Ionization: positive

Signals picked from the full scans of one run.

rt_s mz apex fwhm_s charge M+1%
485 846.522 9.8e3 3 - -
485 354.194 7.7e3 2 - -
485 626.399 6.9e3 2 - -
485 586.419 1.5e4 7 1 31
485 393.219 6.3e3 3 1 21
486 439.315 6.7e3 20 - -
488 590.358 5.7e3 3 - -
488 568.374 3.3e4 3 1 24
488 413.266 2.5e4 13 1 23
488 380.208 2.2e4 5 1 21
488 339.182 1.7e4 5 1 19
488 610.420 1.0e4 3 1 35
488 339.287 1.0e4 11 1 23
488 898.549 8.6e3 6 1 35
488 584.404 7.8e3 4 1 44
488 639.493 6.3e3 8 1 40
488 549.253 6.0e3 7 1 28
488 421.232 4.9e3 25 - -
488 904.471 4.4e3 19 1 59
488 625.391 2.5e4 12 - -
488 835.661 2.3e4 4 - -
488 856.577 2.2e4 4 1 38
488 790.559 2.1e4 4 1 30
488 361.234 2.0e4 37 1 26
488 701.557 1.9e4 13 1 48
488 816.582 1.8e4 4 1 40
488 854.560 1.7e4 4 1 36
488 461.298 1.5e4 7 1 25
488 433.270 1.4e4 13 1 24
488 850.547 1.3e4 7 1 31
488 764.546 1.2e4 4 1 33
488 778.820 1.1e4 3 - -
488 378.208 9.6e3 5 1 24
488 666.478 9.4e3 3 - -
488 742.564 9.1e3 4 - -
488 740.548 8.8e3 4 - -
488 725.830 8.8e3 3 - -
488 878.579 8.7e3 7 1 38
488 359.241 8.2e3 11 - -
488 741.533 7.8e3 5 - -
488 818.591 7.4e3 3 - -
488 369.256 7.0e3 3 - -
488 439.315 6.8e3 9 1 28
488 705.580 6.5e3 30 - -
488 563.230 6.1e3 4 - -
488 638.452 5.7e3 4 - -
488 719.462 5.6e3 5 1 49
488 744.590 5.6e3 17 - -
488 491.367 5.3e3 5 1 33
488 220.026 4.8e3 4 - -
488 588.441 4.5e3 1 1 58
488 798.512 4.3e3 8 - -
489 782.846 3.4e4 4 1 8
489 820.522 2.9e4 8 1 37
489 483.279 2.5e4 4 1 19
489 681.576 2.4e4 3 1 43
489 745.474 2.2e4 4 1 51
489 794.586 1.7e4 4 - -
489 814.568 1.6e4 4 1 28
489 805.065 1.5e4 3 - -
489 846.526 1.4e4 8 1 37
489 780.831 1.4e4 3 - -
489 848.538 1.4e4 7 1 27
489 796.585 1.3e4 4 - -
489 401.207 1.3e4 4 1 21
489 247.241 9.1e3 5 - -
489 369.260 7.1e3 3 1 33
489 283.261 7.0e3 5 - -
489 771.493 6.8e3 7 1 67
489 166.101 5.4e3 5 - -
489 484.278 5.2e3 4 - -
489 463.203 5.0e3 5 - -
489 670.420 4.9e3 16 - -
489 643.254 4.4e3 11 1 34
489 385.589 1.9e4 3 - -
489 651.566 1.7e4 3 1 40
489 836.617 1.4e4 3 - -
489 301.075 1.3e4 12 - -
489 563.427 1.2e4 3 - -
489 327.225 1.2e4 4 1 19
489 450.289 1.1e4 15 - -
489 437.192 8.7e3 8 - -
489 876.570 6.6e3 7 1 43
489 337.103 6.4e3 20 - -
489 349.182 4.7e3 28 - -
489 465.236 4.6e3 7 - -
489 830.856 4.4e3 3 - -
489 247.131 3.1e4 5 1 16
489 761.602 1.4e4 3 - -
489 184.072 1.2e4 36 - -
489 626.393 8.2e3 13 1 25
489 236.070 6.4e3 8 - -
489 852.547 4.9e3 5 - -
491 719.627 9.5e3 3 1 46
491 512.504 5.9e3 5 1 38
491 612.432 7.7e3 3 1 43
491 136.021 6.1e3 100 - -
491 365.301 8.2e3 3 1 23
492 590.448 4.6e3 5 1 32
492 149.023 1.2e4 7 - -
